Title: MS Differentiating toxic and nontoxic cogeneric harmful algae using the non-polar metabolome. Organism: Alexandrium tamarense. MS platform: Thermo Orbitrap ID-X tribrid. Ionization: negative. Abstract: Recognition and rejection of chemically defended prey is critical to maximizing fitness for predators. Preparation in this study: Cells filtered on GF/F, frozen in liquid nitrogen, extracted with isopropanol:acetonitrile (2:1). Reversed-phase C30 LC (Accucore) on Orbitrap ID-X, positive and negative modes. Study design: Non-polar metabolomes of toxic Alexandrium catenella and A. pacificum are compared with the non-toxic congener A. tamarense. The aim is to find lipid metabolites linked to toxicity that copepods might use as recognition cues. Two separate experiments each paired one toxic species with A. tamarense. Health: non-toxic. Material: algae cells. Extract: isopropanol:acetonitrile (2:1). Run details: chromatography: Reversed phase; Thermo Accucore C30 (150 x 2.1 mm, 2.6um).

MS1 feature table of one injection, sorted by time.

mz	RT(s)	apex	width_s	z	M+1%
1080.634	269	5.7e5	4	1	84
837.529	269	5.1e5	4	1	44
1074.781	269	3.6e5	2	1	64
1213.985	269	3.6e5	5	1	67
485.274	269	2.9e5	2	-	-
1105.688	269	1.9e5	3	1	45
1714.056	269	1.8e5	3	1	132
1371.028	269	1.1e5	3	1	62
439.252	270	2.4e5	3	-	-
703.563	270	2.0e5	4	1	48
909.509	270	1.5e5	6	-	-
801.527	270	1.2e5	3	-	-
864.548	270	1.1e5	3	1	62
765.483	270	5.6e5	3	1	43
813.480	270	4.2e5	2	1	60
873.574	270	4.2e5	4	1	47
811.464	270	3.6e5	3	1	35
975.533	270	2.3e5	2	-	-
739.516	270	2.3e5	4	1	54
1107.703	270	1.9e5	4	1	50
689.511	270	1.9e5	3	1	58
997.628	270	1.7e5	3	1	64
816.564	270	1.1e5	7	-	-
963.586	271	6.8e5	4	1	51
844.595	271	5.1e5	3	1	55
647.445	271	3.1e5	3	1	44
505.352	271	2.4e5	3	1	46
1601.163	271	2.0e5	3	1	56
173.435	271	1.8e5	8	-	-
731.522	271	1.7e5	3	-	-
991.581	271	1.5e5	4	-	-
479.352	271	1.2e5	3	-	-
612.476	271	1.0e5	2	-	-
771.451	272	2.4e5	3	-	-
523.359	272	2.0e5	4	-	-
159.975	272	1.7e5	4	-	-
862.597	272	1.3e5	4	1	42
1094.650	272	1.0e5	3	-	-
549.359	272	1.0e5	4	-	-
933.539	272	5.9e5	4	1	71
